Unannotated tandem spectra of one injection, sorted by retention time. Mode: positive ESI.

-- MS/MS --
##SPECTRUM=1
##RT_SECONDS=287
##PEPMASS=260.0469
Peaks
MZ 168.0256 INT 12.7
MZ 186.0290 INT 30.5
MZ 195.0352 INT 42.1
MZ 223.0637 INT 32.8
MZ 224.0601 INT 59.3
MZ 225.0410 INT 100.0
MZ 225.0748 INT 12.1
MZ 226.0442 INT 51.7
MZ 227.0378 INT 22.0
MZ 260.0471 INT 36.5

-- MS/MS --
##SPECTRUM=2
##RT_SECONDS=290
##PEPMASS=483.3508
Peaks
MZ 117.0890 INT 100.0
MZ 120.0809 INT 11.2
MZ 175.1309 INT 80.6
MZ 215.1035 INT 11.2
MZ 233.1605 INT 11.6
MZ 251.1865 INT 19.8
MZ 255.1289 INT 11.6
MZ 309.2219 INT 10.3
MZ 418.9352 INT 11.6
MZ 420.4807 INT 13.6

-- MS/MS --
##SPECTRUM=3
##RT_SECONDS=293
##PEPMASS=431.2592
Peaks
MZ 129.0522 INT 7.1
MZ 186.0871 INT 5.8
MZ 200.9704 INT 5.8
MZ 203.0891 INT 7.9
MZ 209.0040 INT 7.1
MZ 307.0369 INT 5.8
MZ 348.0599 INT 6.0
MZ 351.0279 INT 5.8
MZ 371.2927 INT 6.5
MZ 431.2600 INT 100.0

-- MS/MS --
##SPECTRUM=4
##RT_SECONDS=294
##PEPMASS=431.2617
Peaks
MZ 112.9301 INT 100.0
MZ 216.1125 INT 62.8
MZ 225.8963 INT 53.5
MZ 313.1275 INT 65.1
MZ 345.0893 INT 60.5
MZ 365.0658 INT 74.4
MZ 373.1347 INT 60.5
MZ 409.1031 INT 65.1
MZ 413.0748 INT 53.5
MZ 429.2624 INT 62.8

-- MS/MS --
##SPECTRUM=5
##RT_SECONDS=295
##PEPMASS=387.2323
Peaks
MZ 163.0330 INT 12.6
MZ 183.0848 INT 12.1
MZ 228.1257 INT 9.0
MZ 250.1425 INT 9.0
MZ 275.9508 INT 9.4
MZ 288.8989 INT 16.1
MZ 316.0588 INT 9.9
MZ 340.9824 INT 12.1
MZ 359.0701 INT 18.4
MZ 387.2324 INT 100.0

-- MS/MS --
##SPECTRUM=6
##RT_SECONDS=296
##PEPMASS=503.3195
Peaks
MZ 155.0714 INT 3.0
MZ 233.1717 INT 3.3
MZ 279.1509 INT 3.6
MZ 410.0670 INT 3.4
MZ 472.9695 INT 2.8
MZ 483.3588 INT 5.3
MZ 484.3551 INT 2.8
MZ 498.7120 INT 3.2
MZ 501.3030 INT 23.6
MZ 503.3185 INT 100.0

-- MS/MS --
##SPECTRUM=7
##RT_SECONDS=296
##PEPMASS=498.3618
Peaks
MZ 101.0978 INT 30.6
MZ 117.0897 INT 97.8
MZ 175.1316 INT 100.0
MZ 207.0312 INT 23.9
MZ 363.1026 INT 23.9
MZ 367.4450 INT 23.1
MZ 405.2787 INT 34.3
MZ 463.3088 INT 29.1
MZ 483.3570 INT 32.1
MZ 498.3635 INT 89.6

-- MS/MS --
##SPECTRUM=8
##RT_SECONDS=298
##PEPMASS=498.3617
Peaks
MZ 115.0744 INT 45.3
MZ 117.0899 INT 47.1
MZ 175.1322 INT 31.2
MZ 231.1613 INT 14.7
MZ 233.1398 INT 19.4
MZ 233.1693 INT 26.5
MZ 289.1859 INT 11.8
MZ 291.2240 INT 17.4
MZ 380.8911 INT 16.5
MZ 498.3625 INT 100.0

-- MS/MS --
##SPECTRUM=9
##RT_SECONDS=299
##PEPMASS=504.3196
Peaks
MZ 139.0746 INT 7.9
MZ 191.1433 INT 7.1
MZ 249.1500 INT 7.6
MZ 328.9912 INT 7.4
MZ 386.0417 INT 8.7
MZ 413.0322 INT 10.3
MZ 417.9717 INT 7.1
MZ 434.9541 INT 7.4
MZ 501.3020 INT 12.9
MZ 504.3250 INT 100.0

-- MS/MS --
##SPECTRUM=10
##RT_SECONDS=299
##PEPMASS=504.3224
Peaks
MZ 232.1315 INT 9.6
MZ 264.9743 INT 10.8
MZ 327.1498 INT 15.4
MZ 385.1958 INT 9.6
MZ 415.9610 INT 15.0
MZ 423.1638 INT 11.7
MZ 471.2960 INT 9.6
MZ 493.2224 INT 12.5
MZ 501.2841 INT 11.2
MZ 504.3199 INT 100.0

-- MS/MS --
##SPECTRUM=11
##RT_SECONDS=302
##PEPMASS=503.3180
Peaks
MZ 238.1573 INT 7.1
MZ 239.1571 INT 13.0
MZ 261.8746 INT 7.8
MZ 299.1198 INT 13.3
MZ 300.1307 INT 9.4
MZ 315.1323 INT 7.5
MZ 469.0582 INT 7.5
MZ 479.7635 INT 8.1
MZ 480.0301 INT 8.1
MZ 503.3136 INT 100.0

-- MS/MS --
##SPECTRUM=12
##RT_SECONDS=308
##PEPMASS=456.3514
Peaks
MZ 117.0881 INT 43.2
MZ 175.1302 INT 36.1
MZ 233.1702 INT 23.9
MZ 263.0492 INT 21.7
MZ 264.0528 INT 19.8
MZ 339.0847 INT 11.4
MZ 439.3239 INT 69.3
MZ 440.3311 INT 12.2
MZ 441.0496 INT 12.0
MZ 456.3506 INT 100.0

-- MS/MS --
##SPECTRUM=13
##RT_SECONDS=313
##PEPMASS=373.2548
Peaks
MZ 163.0713 INT 3.0
MZ 202.1049 INT 2.9
MZ 246.0447 INT 2.7
MZ 281.0022 INT 3.4
MZ 317.0606 INT 4.1
MZ 342.0738 INT 3.0
MZ 345.0635 INT 17.1
MZ 360.0777 INT 5.3
MZ 371.2364 INT 4.2
MZ 373.2529 INT 100.0

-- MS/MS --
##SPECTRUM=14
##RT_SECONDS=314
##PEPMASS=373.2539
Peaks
MZ 197.0041 INT 2.4
MZ 327.0436 INT 2.6
MZ 327.3545 INT 2.1
MZ 330.0353 INT 2.8
MZ 332.0743 INT 2.3
MZ 343.1073 INT 1.8
MZ 345.0551 INT 8.4
MZ 360.0775 INT 3.4
MZ 371.2361 INT 6.1
MZ 373.2554 INT 100.0

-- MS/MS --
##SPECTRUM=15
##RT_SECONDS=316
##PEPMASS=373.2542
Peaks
MZ 317.0584 INT 2.3
MZ 327.0428 INT 4.6
MZ 328.0514 INT 1.5
MZ 330.0350 INT 1.6
MZ 330.0708 INT 1.5
MZ 345.0609 INT 13.4
MZ 360.0811 INT 3.9
MZ 361.0836 INT 1.8
MZ 371.2451 INT 5.2
MZ 373.2543 INT 100.0

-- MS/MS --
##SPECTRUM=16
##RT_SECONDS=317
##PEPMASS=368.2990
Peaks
MZ 117.0895 INT 40.8
MZ 175.1330 INT 42.7
MZ 176.1139 INT 11.6
MZ 198.1105 INT 11.6
MZ 233.1789 INT 21.0
MZ 351.2749 INT 100.0
MZ 352.2808 INT 33.3
MZ 366.1040 INT 45.3
MZ 366.1711 INT 13.5
MZ 368.2967 INT 25.9

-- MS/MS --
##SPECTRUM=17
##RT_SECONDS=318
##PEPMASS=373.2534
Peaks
MZ 169.0067 INT 0.9
MZ 197.0130 INT 1.7
MZ 327.0452 INT 1.3
MZ 328.0461 INT 1.0
MZ 343.0803 INT 1.8
MZ 345.0592 INT 6.6
MZ 345.1481 INT 1.3
MZ 360.0850 INT 1.7
MZ 371.2383 INT 3.7
MZ 373.2549 INT 100.0

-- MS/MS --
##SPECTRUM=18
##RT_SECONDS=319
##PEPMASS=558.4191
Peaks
MZ 99.0798 INT 11.1
MZ 117.0884 INT 54.1
MZ 175.1313 INT 44.9
MZ 176.1328 INT 24.3
MZ 202.1118 INT 15.4
MZ 233.1731 INT 13.4
MZ 291.2120 INT 39.0
MZ 541.3903 INT 70.5
MZ 542.3811 INT 11.1
MZ 558.4253 INT 100.0

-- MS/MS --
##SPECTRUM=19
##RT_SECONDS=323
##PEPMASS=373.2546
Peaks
MZ 119.0851 INT 8.1
MZ 169.1201 INT 7.5
MZ 266.9601 INT 6.7
MZ 299.0045 INT 6.7
MZ 312.7091 INT 8.6
MZ 320.1805 INT 10.3
MZ 345.0641 INT 10.0
MZ 371.2355 INT 15.0
MZ 371.2657 INT 8.4
MZ 373.2569 INT 100.0

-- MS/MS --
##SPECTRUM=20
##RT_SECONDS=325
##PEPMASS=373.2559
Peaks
MZ 81.0710 INT 9.2
MZ 187.0645 INT 8.9
MZ 243.1026 INT 9.2
MZ 251.0891 INT 8.9
MZ 280.9984 INT 9.6
MZ 298.6956 INT 13.9
MZ 327.0355 INT 10.2
MZ 330.0457 INT 10.6
MZ 345.4294 INT 9.2
MZ 373.2538 INT 100.0

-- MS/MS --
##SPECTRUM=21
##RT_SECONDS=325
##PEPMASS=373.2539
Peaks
MZ 211.1399 INT 8.5
MZ 241.1786 INT 17.7
MZ 275.1973 INT 10.3
MZ 295.0524 INT 14.3
MZ 316.0481 INT 8.1
MZ 316.9976 INT 13.2
MZ 329.0181 INT 9.9
MZ 329.9363 INT 9.9
MZ 371.2365 INT 34.9
MZ 373.2539 INT 100.0

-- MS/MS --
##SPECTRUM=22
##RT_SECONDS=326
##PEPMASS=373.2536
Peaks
MZ 120.9849 INT 8.8
MZ 241.1822 INT 8.1
MZ 275.2053 INT 10.2
MZ 279.0530 INT 8.8
MZ 300.9232 INT 7.7
MZ 327.0511 INT 9.5
MZ 343.1169 INT 8.6
MZ 344.9782 INT 7.7
MZ 345.0633 INT 9.7
MZ 371.2389 INT 100.0

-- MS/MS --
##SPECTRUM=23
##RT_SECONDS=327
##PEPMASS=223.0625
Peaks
MZ 141.1311 INT 23.9
MZ 149.0395 INT 20.7
MZ 150.0981 INT 29.3
MZ 151.0025 INT 25.0
MZ 151.0210 INT 56.5
MZ 159.0536 INT 37.0
MZ 180.9745 INT 33.7
MZ 207.0266 INT 48.9
MZ 209.0094 INT 65.2
MZ 223.0605 INT 100.0

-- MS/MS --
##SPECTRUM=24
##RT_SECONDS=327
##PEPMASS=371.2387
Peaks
MZ 115.0360 INT 3.7
MZ 213.1208 INT 3.0
MZ 274.9364 INT 3.0
MZ 297.0123 INT 3.9
MZ 299.0655 INT 4.2
MZ 338.8151 INT 4.5
MZ 352.2799 INT 8.1
MZ 355.8291 INT 4.3
MZ 369.2063 INT 8.1
MZ 371.2388 INT 100.0

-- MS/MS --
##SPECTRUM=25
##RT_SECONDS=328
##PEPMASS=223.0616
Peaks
MZ 119.0853 INT 20.9
MZ 174.0630 INT 13.1
MZ 184.9642 INT 18.3
MZ 191.0040 INT 30.7
MZ 192.0014 INT 17.7
MZ 205.1570 INT 28.8
MZ 207.0290 INT 17.0
MZ 209.0069 INT 32.0
MZ 216.9659 INT 13.7
MZ 223.0600 INT 100.0

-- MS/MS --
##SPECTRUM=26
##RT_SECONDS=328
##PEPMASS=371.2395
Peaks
MZ 85.0428 INT 2.8
MZ 200.9371 INT 2.5
MZ 206.1642 INT 2.2
MZ 210.9421 INT 3.0
MZ 243.9529 INT 3.1
MZ 251.0913 INT 2.5
MZ 330.9173 INT 2.9
MZ 353.0554 INT 2.6
MZ 353.1597 INT 3.3
MZ 371.2382 INT 100.0

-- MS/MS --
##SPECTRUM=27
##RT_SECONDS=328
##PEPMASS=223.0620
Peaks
MZ 102.9642 INT 21.7
MZ 137.0061 INT 17.1
MZ 167.0516 INT 13.2
MZ 169.0608 INT 23.3
MZ 197.9773 INT 21.7
MZ 207.0329 INT 98.4
MZ 208.0218 INT 17.8
MZ 209.0121 INT 74.4
MZ 211.0057 INT 25.6
MZ 223.0610 INT 100.0

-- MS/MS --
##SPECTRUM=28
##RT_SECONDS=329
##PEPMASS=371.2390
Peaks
MZ 117.0864 INT 3.3
MZ 123.0772 INT 4.0
MZ 217.1411 INT 4.0
MZ 262.9852 INT 3.6
MZ 274.9475 INT 4.0
MZ 286.9819 INT 3.4
MZ 311.0665 INT 3.4
MZ 316.0818 INT 4.1
MZ 317.0610 INT 4.0
MZ 371.2409 INT 100.0

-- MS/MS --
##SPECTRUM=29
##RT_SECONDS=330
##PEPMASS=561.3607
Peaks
MZ 102.0672 INT 5.4
MZ 117.0796 INT 4.8
MZ 175.1306 INT 5.1
MZ 247.2014 INT 4.7
MZ 290.7389 INT 4.2
MZ 392.8988 INT 5.2
MZ 544.5008 INT 5.2
MZ 559.3416 INT 8.7
MZ 559.3806 INT 7.0
MZ 561.3582 INT 100.0

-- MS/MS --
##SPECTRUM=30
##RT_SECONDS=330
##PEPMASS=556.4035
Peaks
MZ 117.0946 INT 23.0
MZ 175.1295 INT 29.3
MZ 233.1739 INT 35.1
MZ 427.1983 INT 23.6
MZ 433.7823 INT 20.9
MZ 517.1752 INT 23.6
MZ 521.3765 INT 20.9
MZ 536.0955 INT 20.4
MZ 541.3889 INT 24.6
MZ 556.4057 INT 100.0

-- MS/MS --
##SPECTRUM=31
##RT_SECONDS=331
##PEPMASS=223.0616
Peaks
MZ 107.0852 INT 19.8
MZ 120.9565 INT 24.0
MZ 121.0976 INT 22.9
MZ 141.9581 INT 19.8
MZ 144.9437 INT 28.1
MZ 163.0749 INT 33.3
MZ 197.1300 INT 26.0
MZ 207.0273 INT 32.3
MZ 209.0115 INT 100.0
MZ 223.0617 INT 88.5

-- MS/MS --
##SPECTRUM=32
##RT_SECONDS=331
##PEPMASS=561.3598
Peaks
MZ 117.0898 INT 6.2
MZ 145.0980 INT 3.1
MZ 259.0498 INT 5.2
MZ 271.1675 INT 4.4
MZ 351.2406 INT 3.7
MZ 434.1221 INT 3.1
MZ 517.1852 INT 4.1
MZ 558.3282 INT 3.4
MZ 559.3483 INT 11.1
MZ 561.3622 INT 100.0

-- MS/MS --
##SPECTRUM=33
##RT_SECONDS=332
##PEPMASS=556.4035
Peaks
MZ 115.0732 INT 27.9
MZ 117.0909 INT 14.9
MZ 175.1308 INT 32.1
MZ 233.1750 INT 25.1
MZ 291.2124 INT 20.0
MZ 347.2319 INT 15.6
MZ 435.9597 INT 10.8
MZ 539.3826 INT 15.9
MZ 542.9978 INT 10.8
MZ 556.4059 INT 100.0

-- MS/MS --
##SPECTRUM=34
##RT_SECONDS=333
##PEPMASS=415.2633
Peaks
MZ 91.0398 INT 9.4
MZ 130.9985 INT 10.3
MZ 143.0918 INT 14.8
MZ 267.0316 INT 18.7
MZ 272.9680 INT 18.2
MZ 291.1695 INT 13.8
MZ 301.0169 INT 11.8
MZ 323.0473 INT 10.3
MZ 391.1783 INT 16.7
MZ 415.2602 INT 100.0

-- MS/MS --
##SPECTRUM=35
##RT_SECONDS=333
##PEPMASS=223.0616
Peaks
MZ 151.0185 INT 46.2
MZ 167.0305 INT 26.9
MZ 178.9606 INT 28.0
MZ 194.9968 INT 31.2
MZ 200.9717 INT 25.8
MZ 207.0303 INT 82.8
MZ 208.0307 INT 23.7
MZ 209.0076 INT 51.6
MZ 210.9893 INT 23.7
MZ 223.0588 INT 100.0

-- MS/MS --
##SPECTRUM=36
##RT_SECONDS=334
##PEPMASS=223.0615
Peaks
MZ 96.9371 INT 17.1
MZ 131.0001 INT 10.3
MZ 135.0795 INT 15.4
MZ 149.1293 INT 16.0
MZ 165.0372 INT 17.1
MZ 194.9940 INT 13.1
MZ 207.0302 INT 38.3
MZ 209.0063 INT 43.4
MZ 210.0067 INT 23.4
MZ 223.0646 INT 100.0

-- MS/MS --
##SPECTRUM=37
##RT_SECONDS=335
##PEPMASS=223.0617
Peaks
MZ 84.9611 INT 19.1
MZ 132.0441 INT 11.5
MZ 149.0021 INT 8.9
MZ 176.9829 INT 14.6
MZ 181.0042 INT 14.0
MZ 197.0090 INT 14.0
MZ 207.0296 INT 43.9
MZ 209.0202 INT 14.6
MZ 210.0125 INT 23.6
MZ 223.0631 INT 100.0

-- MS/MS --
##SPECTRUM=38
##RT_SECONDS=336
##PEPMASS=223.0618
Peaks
MZ 100.9914 INT 11.6
MZ 105.0321 INT 18.1
MZ 166.9991 INT 11.6
MZ 187.1398 INT 14.8
MZ 190.9968 INT 15.5
MZ 196.0075 INT 17.4
MZ 198.9550 INT 12.3
MZ 207.0312 INT 30.3
MZ 209.0135 INT 36.1
MZ 223.0649 INT 100.0

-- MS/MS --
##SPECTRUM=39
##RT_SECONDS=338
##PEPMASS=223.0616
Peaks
MZ 169.0331 INT 16.8
MZ 177.0619 INT 26.0
MZ 184.9651 INT 19.8
MZ 191.0050 INT 22.9
MZ 200.9515 INT 20.6
MZ 206.9972 INT 16.8
MZ 208.9890 INT 19.1
MZ 209.0095 INT 42.7
MZ 216.9613 INT 19.1
MZ 223.0623 INT 100.0

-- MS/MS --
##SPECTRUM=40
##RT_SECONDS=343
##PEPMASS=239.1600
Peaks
MZ 81.0324 INT 6.6
MZ 163.0733 INT 11.1
MZ 177.1005 INT 11.4
MZ 178.0078 INT 8.5
MZ 181.1158 INT 9.6
MZ 193.1208 INT 8.5
MZ 194.1247 INT 7.0
MZ 195.1350 INT 10.0
MZ 208.0891 INT 7.0
MZ 239.1589 INT 100.0

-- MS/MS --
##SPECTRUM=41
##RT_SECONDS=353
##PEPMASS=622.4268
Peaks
MZ 89.0583 INT 8.9
MZ 113.0645 INT 12.5
MZ 161.0617 INT 8.6
MZ 323.1445 INT 13.5
MZ 397.0666 INT 8.9
MZ 429.2821 INT 7.9
MZ 520.8870 INT 8.6
MZ 604.6617 INT 11.5
MZ 620.4412 INT 30.6
MZ 622.4224 INT 100.0

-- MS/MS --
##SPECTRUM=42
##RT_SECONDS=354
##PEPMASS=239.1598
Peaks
MZ 105.0696 INT 7.0
MZ 149.0573 INT 7.7
MZ 165.0275 INT 7.0
MZ 172.1132 INT 7.0
MZ 172.9588 INT 9.1
MZ 175.1143 INT 6.6
MZ 179.1460 INT 7.0
MZ 195.1020 INT 9.1
MZ 227.0275 INT 12.6
MZ 239.1582 INT 100.0

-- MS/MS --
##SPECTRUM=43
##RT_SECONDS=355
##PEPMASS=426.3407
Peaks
MZ 101.0938 INT 16.9
MZ 117.0887 INT 79.0
MZ 159.1350 INT 16.4
MZ 175.1320 INT 69.6
MZ 233.1738 INT 29.5
MZ 291.2057 INT 17.6
MZ 336.0167 INT 10.4
MZ 409.3150 INT 100.0
MZ 410.3226 INT 18.6
MZ 426.3391 INT 36.7

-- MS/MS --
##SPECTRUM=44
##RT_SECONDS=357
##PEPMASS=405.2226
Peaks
MZ 117.0896 INT 9.3
MZ 276.1581 INT 9.3
MZ 357.0633 INT 17.9
MZ 373.1053 INT 10.7
MZ 376.0659 INT 15.4
MZ 377.0794 INT 11.4
MZ 379.0390 INT 9.6
MZ 379.1598 INT 10.4
MZ 396.0989 INT 9.6
MZ 405.2220 INT 100.0

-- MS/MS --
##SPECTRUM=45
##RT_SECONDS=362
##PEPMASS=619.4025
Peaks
MZ 121.0615 INT 7.6
MZ 298.8929 INT 7.3
MZ 390.9623 INT 6.7
MZ 573.1485 INT 8.4
MZ 605.4355 INT 8.7
MZ 616.4266 INT 6.9
MZ 617.4013 INT 8.2
MZ 617.4326 INT 8.2
MZ 617.4758 INT 9.1
MZ 619.4017 INT 100.0

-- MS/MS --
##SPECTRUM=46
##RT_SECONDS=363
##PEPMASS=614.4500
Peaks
MZ 117.0855 INT 34.3
MZ 135.0905 INT 22.9
MZ 175.1292 INT 42.1
MZ 233.1709 INT 27.1
MZ 318.9698 INT 20.7
MZ 349.2738 INT 17.9
MZ 444.9039 INT 26.4
MZ 600.3932 INT 20.7
MZ 612.4312 INT 18.6
MZ 614.4409 INT 100.0

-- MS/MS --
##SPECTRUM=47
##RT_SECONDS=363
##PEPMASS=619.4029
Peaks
MZ 87.0417 INT 6.1
MZ 145.1011 INT 5.6
MZ 213.0868 INT 6.1
MZ 229.1521 INT 6.8
MZ 251.1860 INT 6.3
MZ 500.8545 INT 6.3
MZ 564.0596 INT 5.9
MZ 574.5494 INT 6.3
MZ 617.3722 INT 6.3
MZ 619.3997 INT 100.0

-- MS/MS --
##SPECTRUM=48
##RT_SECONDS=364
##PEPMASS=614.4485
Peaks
MZ 117.0872 INT 27.5
MZ 119.0863 INT 16.8
MZ 175.1323 INT 31.5
MZ 233.1729 INT 41.6
MZ 386.9271 INT 18.1
MZ 438.1980 INT 20.1
MZ 463.3123 INT 17.4
MZ 555.7428 INT 24.8
MZ 612.3987 INT 20.1
MZ 614.4457 INT 100.0

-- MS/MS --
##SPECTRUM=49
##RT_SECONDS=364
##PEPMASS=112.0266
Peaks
MZ 83.0822 INT 33.3
MZ 84.0160 INT 52.9
MZ 95.0804 INT 100.0
MZ 97.0239 INT 31.4
MZ 99.0161 INT 62.7
MZ 109.0254 INT 58.8

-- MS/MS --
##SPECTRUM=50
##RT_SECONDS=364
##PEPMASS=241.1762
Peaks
MZ 81.0299 INT 100.0
MZ 82.0266 INT 6.1
MZ 110.0672 INT 8.9
MZ 139.0706 INT 29.4
MZ 142.0577 INT 30.5
MZ 143.0702 INT 8.5
MZ 153.0840 INT 24.3
MZ 183.1332 INT 16.3
MZ 193.0011 INT 6.5
MZ 206.1044 INT 8.9

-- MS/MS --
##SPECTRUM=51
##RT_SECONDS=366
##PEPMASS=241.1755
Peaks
MZ 81.0303 INT 100.0
MZ 110.0715 INT 10.0
MZ 124.9920 INT 8.8
MZ 139.0646 INT 12.4
MZ 142.0592 INT 24.3
MZ 153.0853 INT 29.1
MZ 168.1320 INT 11.4
MZ 183.1333 INT 12.1
MZ 205.0680 INT 8.1
MZ 241.1726 INT 9.8

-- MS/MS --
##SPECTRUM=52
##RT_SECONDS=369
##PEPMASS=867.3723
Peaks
MZ 369.2251 INT 5.0
MZ 437.2028 INT 5.2
MZ 439.2368 INT 5.5
MZ 453.1664 INT 100.0
MZ 454.1691 INT 25.3
MZ 455.1675 INT 14.4
MZ 507.1719 INT 5.0
MZ 542.4293 INT 5.2
MZ 610.1890 INT 5.5
MZ 775.5061 INT 4.8

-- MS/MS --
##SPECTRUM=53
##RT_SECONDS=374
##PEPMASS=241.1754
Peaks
MZ 81.0305 INT 100.0
MZ 110.0694 INT 6.8
MZ 139.0731 INT 39.5
MZ 142.0582 INT 17.0
MZ 153.0870 INT 26.2
MZ 183.1341 INT 18.2
MZ 187.1008 INT 7.3
MZ 205.1561 INT 7.0
MZ 228.0028 INT 7.0
MZ 241.1738 INT 16.3

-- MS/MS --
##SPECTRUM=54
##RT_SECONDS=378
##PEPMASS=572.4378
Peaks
MZ 117.0902 INT 19.0
MZ 117.1050 INT 15.4
MZ 175.1338 INT 27.6
MZ 176.1290 INT 12.7
MZ 189.1484 INT 12.2
MZ 348.8900 INT 12.7
MZ 526.4732 INT 16.7
MZ 555.4025 INT 20.4
MZ 569.3248 INT 26.2
MZ 572.4363 INT 100.0

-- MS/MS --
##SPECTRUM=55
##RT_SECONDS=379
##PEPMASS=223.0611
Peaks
MZ 81.0196 INT 76.9
MZ 131.0444 INT 100.0
MZ 189.1630 INT 69.2
MZ 196.0999 INT 69.2
MZ 207.0865 INT 76.9
MZ 208.9933 INT 61.6
MZ 223.0624 INT 57.7

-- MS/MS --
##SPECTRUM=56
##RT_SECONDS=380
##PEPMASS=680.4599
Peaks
MZ 389.2544 INT 7.6
MZ 449.8906 INT 5.8
MZ 520.0989 INT 5.3
MZ 536.9717 INT 5.8
MZ 568.9419 INT 6.3
MZ 569.1732 INT 5.8
MZ 624.7239 INT 5.5
MZ 659.4677 INT 9.3
MZ 677.5247 INT 9.6
MZ 680.4569 INT 100.0

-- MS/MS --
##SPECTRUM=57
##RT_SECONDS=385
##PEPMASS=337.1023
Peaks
MZ 166.9451 INT 10.0
MZ 168.9404 INT 10.4
MZ 195.1292 INT 12.1
MZ 223.0400 INT 13.3
MZ 230.9433 INT 14.6
MZ 247.0273 INT 14.2
MZ 247.0987 INT 10.8
MZ 251.0659 INT 10.8
MZ 262.9958 INT 12.5
MZ 337.1073 INT 100.0

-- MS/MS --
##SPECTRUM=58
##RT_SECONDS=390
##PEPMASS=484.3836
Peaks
MZ 101.0921 INT 23.6
MZ 117.0907 INT 36.3
MZ 159.1382 INT 34.6
MZ 175.1284 INT 21.1
MZ 233.1713 INT 35.9
MZ 293.2289 INT 15.6
MZ 376.1121 INT 13.1
MZ 467.3492 INT 70.0
MZ 482.2681 INT 13.5
MZ 484.3825 INT 100.0

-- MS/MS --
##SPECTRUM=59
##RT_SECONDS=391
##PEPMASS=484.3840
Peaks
MZ 101.0982 INT 21.8
MZ 117.0899 INT 63.1
MZ 159.1375 INT 20.1
MZ 175.1321 INT 60.1
MZ 233.1736 INT 29.2
MZ 291.2237 INT 15.4
MZ 293.2283 INT 14.8
MZ 467.3543 INT 42.3
MZ 481.2692 INT 13.4
MZ 484.3880 INT 100.0

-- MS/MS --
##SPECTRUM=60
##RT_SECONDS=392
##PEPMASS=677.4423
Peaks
MZ 175.1373 INT 5.6
MZ 235.1293 INT 7.2
MZ 275.1248 INT 7.7
MZ 304.9600 INT 5.4
MZ 312.9388 INT 5.8
MZ 323.8931 INT 5.6
MZ 531.3369 INT 9.1
MZ 675.3674 INT 6.1
MZ 675.4256 INT 9.8
MZ 677.4424 INT 100.0

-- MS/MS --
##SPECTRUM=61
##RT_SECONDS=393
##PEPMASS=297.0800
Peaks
MZ 173.0484 INT 16.4
MZ 209.0133 INT 17.8
MZ 225.0423 INT 100.0
MZ 226.0385 INT 21.5
MZ 228.9979 INT 19.6
MZ 266.9985 INT 38.4
MZ 268.9904 INT 17.8
MZ 281.0452 INT 19.2
MZ 282.0488 INT 16.4
MZ 283.0280 INT 54.8

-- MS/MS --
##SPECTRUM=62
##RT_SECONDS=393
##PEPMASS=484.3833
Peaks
MZ 117.0883 INT 91.8
MZ 175.1172 INT 26.8
MZ 175.1323 INT 21.5
MZ 233.1720 INT 18.7
MZ 371.0609 INT 38.3
MZ 372.0457 INT 21.1
MZ 417.0988 INT 16.7
MZ 467.3665 INT 35.4
MZ 468.3630 INT 18.2
MZ 484.3820 INT 100.0

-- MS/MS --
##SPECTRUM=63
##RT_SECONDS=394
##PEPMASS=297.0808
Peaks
MZ 225.0443 INT 46.7
MZ 226.0406 INT 10.9
MZ 265.0199 INT 14.7
MZ 266.9960 INT 74.6
MZ 267.9971 INT 11.4
MZ 281.0468 INT 38.2
MZ 282.0486 INT 21.4
MZ 283.0288 INT 100.0
MZ 284.0305 INT 30.7
MZ 297.0840 INT 15.5

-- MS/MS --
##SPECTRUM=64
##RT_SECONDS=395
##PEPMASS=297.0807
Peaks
MZ 209.0105 INT 15.1
MZ 225.0403 INT 46.2
MZ 248.9866 INT 11.3
MZ 265.0156 INT 17.8
MZ 266.9972 INT 51.3
MZ 268.0009 INT 14.8
MZ 281.0498 INT 20.7
MZ 283.0275 INT 100.0
MZ 284.0304 INT 19.7
MZ 297.0815 INT 14.1

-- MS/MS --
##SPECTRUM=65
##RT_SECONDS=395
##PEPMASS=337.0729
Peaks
MZ 195.0295 INT 4.2
MZ 197.0277 INT 2.6
MZ 224.0321 INT 2.6
MZ 225.0429 INT 2.8
MZ 225.0565 INT 2.6
MZ 297.0831 INT 2.9
MZ 299.0562 INT 4.1
MZ 300.0568 INT 2.9
MZ 335.0644 INT 5.6
MZ 337.0737 INT 100.0

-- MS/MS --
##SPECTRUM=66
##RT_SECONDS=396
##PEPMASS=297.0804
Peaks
MZ 225.0398 INT 43.2
MZ 227.0218 INT 16.7
MZ 248.9855 INT 13.8
MZ 266.9975 INT 78.3
MZ 267.9974 INT 15.9
MZ 281.0540 INT 38.4
MZ 283.0294 INT 100.0
MZ 284.0298 INT 15.9
MZ 285.0262 INT 18.8
MZ 297.0795 INT 24.2

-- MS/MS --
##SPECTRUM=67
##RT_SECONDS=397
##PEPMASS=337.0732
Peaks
MZ 205.1202 INT 1.8
MZ 224.0290 INT 1.8
MZ 224.0529 INT 1.8
MZ 237.0225 INT 1.9
MZ 253.0013 INT 2.6
MZ 288.9601 INT 1.9
MZ 299.0759 INT 2.2
MZ 301.0018 INT 2.8
MZ 308.9731 INT 2.9
MZ 337.0718 INT 100.0

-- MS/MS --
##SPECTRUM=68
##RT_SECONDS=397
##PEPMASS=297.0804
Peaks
MZ 191.0003 INT 25.0
MZ 209.0152 INT 38.4
MZ 225.0402 INT 33.5
MZ 227.0193 INT 30.5
MZ 248.9837 INT 38.4
MZ 266.9998 INT 51.8
MZ 281.0560 INT 40.2
MZ 283.0265 INT 100.0
MZ 285.0190 INT 40.2
MZ 297.0764 INT 22.6

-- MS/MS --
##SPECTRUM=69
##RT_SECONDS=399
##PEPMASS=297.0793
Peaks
MZ 206.9946 INT 39.3
MZ 225.0385 INT 42.7
MZ 227.0427 INT 52.8
MZ 228.0198 INT 33.7
MZ 266.9913 INT 66.3
MZ 269.0123 INT 36.0
MZ 281.0557 INT 65.2
MZ 282.0616 INT 40.5
MZ 283.0273 INT 100.0
MZ 297.0789 INT 65.2

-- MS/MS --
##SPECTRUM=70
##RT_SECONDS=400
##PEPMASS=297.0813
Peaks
MZ 158.9945 INT 20.9
MZ 159.0382 INT 30.0
MZ 197.0566 INT 22.7
MZ 209.0054 INT 24.5
MZ 225.0405 INT 55.5
MZ 226.0172 INT 24.5
MZ 249.9712 INT 30.0
MZ 266.9951 INT 25.5
MZ 281.0428 INT 28.2
MZ 283.0335 INT 100.0

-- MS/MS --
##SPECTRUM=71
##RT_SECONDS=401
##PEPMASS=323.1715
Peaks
MZ 85.0643 INT 14.5
MZ 106.0660 INT 9.2
MZ 161.1314 INT 100.0
MZ 169.0330 INT 11.0
MZ 186.0065 INT 12.7
MZ 213.1437 INT 11.0
MZ 227.1406 INT 8.8
MZ 267.1132 INT 24.1
MZ 294.2530 INT 9.6
MZ 296.9685 INT 8.8

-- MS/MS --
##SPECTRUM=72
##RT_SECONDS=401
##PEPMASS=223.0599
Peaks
MZ 177.9479 INT 22.4
MZ 183.0665 INT 30.6
MZ 184.9916 INT 24.5
MZ 186.0270 INT 22.4
MZ 192.0031 INT 25.5
MZ 199.0734 INT 29.6
MZ 206.9659 INT 27.5
MZ 209.0125 INT 100.0
MZ 216.8900 INT 24.5
MZ 223.0560 INT 82.7

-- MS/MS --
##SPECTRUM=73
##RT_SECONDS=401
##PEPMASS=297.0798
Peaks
MZ 125.0264 INT 66.7
MZ 133.0704 INT 80.6
MZ 149.0097 INT 52.8
MZ 180.1117 INT 69.4
MZ 243.0237 INT 72.2
MZ 263.0715 INT 75.0
MZ 266.9923 INT 75.0
MZ 282.9800 INT 69.4
MZ 283.0232 INT 100.0
MZ 284.9530 INT 50.0

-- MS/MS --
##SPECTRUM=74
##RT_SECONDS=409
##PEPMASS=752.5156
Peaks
MZ 133.0825 INT 60.8
MZ 163.0755 INT 40.6
MZ 185.0739 INT 46.4
MZ 233.0709 INT 42.0
MZ 421.2295 INT 39.1
MZ 425.3004 INT 46.4
MZ 648.0391 INT 43.5
MZ 672.6434 INT 47.8
MZ 736.4880 INT 85.5
MZ 749.3746 INT 100.0

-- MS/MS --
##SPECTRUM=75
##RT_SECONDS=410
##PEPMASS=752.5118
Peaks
MZ 89.0599 INT 17.3
MZ 130.8378 INT 20.0
MZ 298.9075 INT 16.2
MZ 365.2700 INT 22.7
MZ 479.2419 INT 17.3
MZ 551.0967 INT 15.7
MZ 642.7544 INT 17.8
MZ 735.5035 INT 24.9
MZ 749.3831 INT 29.7
MZ 752.5165 INT 100.0

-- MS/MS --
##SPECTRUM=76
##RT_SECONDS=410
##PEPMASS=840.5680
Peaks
MZ 133.0859 INT 36.4
MZ 245.1347 INT 21.2
MZ 292.9713 INT 16.5
MZ 392.2700 INT 14.7
MZ 757.4849 INT 13.9
MZ 823.5566 INT 35.9
MZ 824.5533 INT 19.0
MZ 837.4354 INT 19.5
MZ 838.4561 INT 18.2
MZ 840.5654 INT 100.0

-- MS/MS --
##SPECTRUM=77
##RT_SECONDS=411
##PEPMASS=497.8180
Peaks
MZ 89.0594 INT 50.0
MZ 133.0859 INT 100.0
MZ 155.1024 INT 52.3
MZ 177.1088 INT 65.9
MZ 221.1364 INT 75.6
MZ 232.1319 INT 60.8
MZ 254.1392 INT 46.0
MZ 276.1486 INT 52.3
MZ 348.2197 INT 36.9
MZ 486.8277 INT 34.1

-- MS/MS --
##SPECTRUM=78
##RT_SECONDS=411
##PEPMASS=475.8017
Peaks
MZ 89.0588 INT 100.0
MZ 133.0841 INT 45.9
MZ 175.0955 INT 26.7
MZ 199.1182 INT 43.0
MZ 210.1324 INT 27.9
MZ 217.1062 INT 30.2
MZ 221.1369 INT 76.8
MZ 315.1890 INT 26.7
MZ 315.2149 INT 50.0
MZ 421.2222 INT 27.3

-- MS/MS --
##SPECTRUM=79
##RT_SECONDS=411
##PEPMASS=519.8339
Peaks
MZ 89.0597 INT 85.2
MZ 133.0816 INT 57.4
MZ 144.0731 INT 41.9
MZ 177.1123 INT 100.0
MZ 254.1406 INT 62.2
MZ 259.2067 INT 50.0
MZ 459.2865 INT 40.6
MZ 481.2561 INT 54.1
MZ 511.3228 INT 55.4
MZ 519.8322 INT 45.3

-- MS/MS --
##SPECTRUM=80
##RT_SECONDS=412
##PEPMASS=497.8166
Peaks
MZ 89.0580 INT 71.4
MZ 133.0844 INT 100.0
MZ 147.0755 INT 32.7
MZ 177.1096 INT 68.2
MZ 188.0994 INT 37.9
MZ 221.1354 INT 46.0
MZ 243.1475 INT 29.8
MZ 254.1414 INT 38.7
MZ 349.1844 INT 32.3
MZ 489.2916 INT 40.7

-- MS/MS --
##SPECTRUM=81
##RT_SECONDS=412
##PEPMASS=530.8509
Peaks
MZ 89.0597 INT 24.5
MZ 133.0839 INT 100.0
MZ 164.1075 INT 19.1
MZ 177.1074 INT 23.6
MZ 199.1266 INT 32.7
MZ 221.1364 INT 20.5
MZ 359.2451 INT 23.6
MZ 397.2543 INT 17.7
MZ 477.3117 INT 17.7
MZ 515.3536 INT 17.7

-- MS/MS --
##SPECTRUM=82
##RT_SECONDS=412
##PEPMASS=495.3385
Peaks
MZ 133.0854 INT 16.7
MZ 148.0817 INT 12.5
MZ 188.1035 INT 41.0
MZ 210.1126 INT 24.3
MZ 283.1750 INT 19.3
MZ 447.7149 INT 13.0
MZ 473.3417 INT 12.5
MZ 481.2583 INT 13.0
MZ 493.3153 INT 100.0
MZ 493.5280 INT 14.2

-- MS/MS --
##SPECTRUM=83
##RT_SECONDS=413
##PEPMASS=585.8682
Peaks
MZ 89.0599 INT 51.1
MZ 133.0847 INT 96.2
MZ 155.1006 INT 39.2
MZ 177.1100 INT 77.0
MZ 188.1033 INT 45.5
MZ 221.1370 INT 100.0
MZ 303.2342 INT 32.3
MZ 574.8844 INT 32.8
MZ 578.3686 INT 33.2
MZ 583.3825 INT 49.8

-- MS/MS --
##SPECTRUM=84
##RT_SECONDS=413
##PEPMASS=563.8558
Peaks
MZ 89.0586 INT 100.0
MZ 133.0840 INT 73.5
MZ 177.1116 INT 44.4
MZ 221.1346 INT 49.0
MZ 276.1514 INT 35.1
MZ 349.1766 INT 26.5
MZ 547.3340 INT 27.1
MZ 552.8646 INT 66.2
MZ 553.3447 INT 33.8
MZ 555.3407 INT 57.6

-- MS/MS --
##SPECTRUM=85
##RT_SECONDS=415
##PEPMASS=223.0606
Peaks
MZ 108.9119 INT 32.8
MZ 130.9275 INT 49.2
MZ 149.0315 INT 44.3
MZ 177.0001 INT 36.1
MZ 190.9995 INT 36.1
MZ 199.0027 INT 37.7
MZ 200.9634 INT 36.1
MZ 207.0224 INT 32.8
MZ 208.9936 INT 47.5
MZ 223.0627 INT 100.0

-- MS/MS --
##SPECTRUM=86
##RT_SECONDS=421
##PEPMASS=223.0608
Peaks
MZ 96.9673 INT 40.8
MZ 167.0560 INT 53.0
MZ 182.9488 INT 100.0
MZ 182.9846 INT 40.8
MZ 195.0332 INT 83.7
MZ 221.1116 INT 34.7

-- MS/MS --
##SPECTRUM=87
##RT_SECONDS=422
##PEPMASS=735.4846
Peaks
MZ 188.0869 INT 12.4
MZ 214.9093 INT 13.5
MZ 313.1766 INT 10.0
MZ 331.2276 INT 9.6
MZ 423.0860 INT 9.6
MZ 440.9126 INT 10.0
MZ 594.8089 INT 9.6
MZ 620.4122 INT 16.3
MZ 733.4689 INT 11.2
MZ 735.4902 INT 100.0

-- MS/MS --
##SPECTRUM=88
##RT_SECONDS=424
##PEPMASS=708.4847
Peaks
MZ 115.0754 INT 14.7
MZ 121.0660 INT 12.1
MZ 133.0863 INT 18.2
MZ 147.0750 INT 25.5
MZ 149.1291 INT 12.5
MZ 157.1234 INT 12.5
MZ 165.0855 INT 13.0
MZ 378.1460 INT 15.1
MZ 683.3468 INT 16.5
MZ 708.4898 INT 100.0

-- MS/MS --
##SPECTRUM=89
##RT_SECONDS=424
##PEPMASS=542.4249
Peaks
MZ 101.0939 INT 20.4
MZ 117.0918 INT 17.8
MZ 175.1277 INT 13.6
MZ 233.1762 INT 12.7
MZ 498.4924 INT 16.4
MZ 499.4900 INT 13.0
MZ 507.4822 INT 25.2
MZ 525.4265 INT 15.9
MZ 526.3986 INT 14.7
MZ 542.4296 INT 100.0

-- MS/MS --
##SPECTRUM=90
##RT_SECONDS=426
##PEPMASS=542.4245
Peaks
MZ 117.0883 INT 48.7
MZ 175.1292 INT 57.0
MZ 233.1693 INT 18.9
MZ 342.9506 INT 10.1
MZ 499.0059 INT 7.9
MZ 507.5095 INT 8.6
MZ 508.0145 INT 8.1
MZ 525.4045 INT 28.1
MZ 526.3918 INT 12.8
MZ 542.4247 INT 100.0

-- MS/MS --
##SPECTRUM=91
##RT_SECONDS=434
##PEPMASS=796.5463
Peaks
MZ 261.1059 INT 6.8
MZ 263.0406 INT 9.6
MZ 263.1672 INT 6.3
MZ 277.2400 INT 6.8
MZ 394.7906 INT 8.8
MZ 429.1961 INT 8.1
MZ 473.8553 INT 6.6
MZ 484.6906 INT 7.3
MZ 513.7112 INT 17.1
MZ 796.5479 INT 100.0

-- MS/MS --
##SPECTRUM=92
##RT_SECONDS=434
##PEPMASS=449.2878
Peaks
MZ 96.0458 INT 7.7
MZ 208.9005 INT 8.4
MZ 217.0612 INT 9.6
MZ 217.1735 INT 8.1
MZ 232.1264 INT 9.3
MZ 353.8659 INT 8.7
MZ 394.0236 INT 9.6
MZ 440.7852 INT 14.2
MZ 447.2381 INT 13.3
MZ 449.2931 INT 100.0

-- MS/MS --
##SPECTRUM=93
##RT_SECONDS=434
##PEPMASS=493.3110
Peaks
MZ 133.0826 INT 11.4
MZ 184.0751 INT 10.6
MZ 300.8568 INT 8.9
MZ 329.1645 INT 9.7
MZ 344.6794 INT 14.0
MZ 362.9408 INT 10.6
MZ 387.9996 INT 16.1
MZ 456.2834 INT 12.3
MZ 468.4733 INT 11.4
MZ 493.3117 INT 100.0

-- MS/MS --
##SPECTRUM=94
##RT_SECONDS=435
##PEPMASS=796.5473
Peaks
MZ 121.1032 INT 7.8
MZ 177.1095 INT 8.4
MZ 228.9874 INT 8.1
MZ 233.1890 INT 16.9
MZ 276.8426 INT 10.9
MZ 314.8329 INT 10.9
MZ 425.7923 INT 8.4
MZ 779.5118 INT 8.4
MZ 792.4113 INT 8.7
MZ 796.5482 INT 100.0

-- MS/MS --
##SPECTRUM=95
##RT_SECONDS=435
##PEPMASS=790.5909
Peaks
MZ 102.0658 INT 25.9
MZ 150.1005 INT 23.7
MZ 175.1393 INT 39.3
MZ 257.1968 INT 23.7
MZ 335.2601 INT 23.7
MZ 383.9313 INT 23.7
MZ 601.4967 INT 26.7
MZ 744.4604 INT 22.2
MZ 755.4003 INT 25.9
MZ 790.5850 INT 100.0

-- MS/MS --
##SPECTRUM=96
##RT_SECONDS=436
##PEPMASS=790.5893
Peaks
MZ 93.0671 INT 16.4
MZ 117.0870 INT 21.4
MZ 175.1328 INT 61.6
MZ 187.1252 INT 17.6
MZ 267.0994 INT 17.0
MZ 347.0163 INT 26.4
MZ 621.4437 INT 18.2
MZ 773.5627 INT 30.2
MZ 774.5659 INT 20.8
MZ 790.5912 INT 100.0

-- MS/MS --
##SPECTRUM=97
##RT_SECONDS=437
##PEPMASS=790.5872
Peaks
MZ 117.0884 INT 81.1
MZ 118.0886 INT 86.5
MZ 121.0616 INT 86.5
MZ 129.0841 INT 78.4
MZ 233.1845 INT 81.1
MZ 349.2333 INT 100.0
MZ 455.8426 INT 94.6
MZ 574.3734 INT 97.3
MZ 742.0782 INT 78.4
MZ 771.4421 INT 89.2

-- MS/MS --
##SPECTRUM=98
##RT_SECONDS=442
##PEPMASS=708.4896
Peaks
MZ 89.0611 INT 13.9
MZ 163.1188 INT 14.7
MZ 165.1019 INT 14.3
MZ 205.1087 INT 12.4
MZ 233.1844 INT 19.5
MZ 277.2198 INT 14.7
MZ 391.0375 INT 13.1
MZ 691.4711 INT 17.5
MZ 691.5071 INT 17.1
MZ 708.4952 INT 100.0

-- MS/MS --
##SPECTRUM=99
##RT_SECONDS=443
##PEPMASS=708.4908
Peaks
MZ 89.0583 INT 19.7
MZ 121.0612 INT 12.7
MZ 133.0720 INT 15.5
MZ 133.0840 INT 14.1
MZ 248.9499 INT 10.6
MZ 257.1000 INT 13.0
MZ 277.2137 INT 10.9
MZ 691.4691 INT 16.2
MZ 692.4633 INT 13.0
MZ 708.4949 INT 100.0

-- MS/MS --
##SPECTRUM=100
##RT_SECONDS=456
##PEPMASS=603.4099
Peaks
MZ 89.0584 INT 34.4
MZ 131.0720 INT 17.4
MZ 133.0854 INT 61.6
MZ 177.1095 INT 17.2
MZ 233.1850 INT 21.4
MZ 277.2165 INT 23.1
MZ 322.2447 INT 12.0
MZ 491.2825 INT 33.8
MZ 600.4664 INT 15.9
MZ 603.4148 INT 100.0

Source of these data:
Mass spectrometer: maXis 4G
Run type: blank
Dataset: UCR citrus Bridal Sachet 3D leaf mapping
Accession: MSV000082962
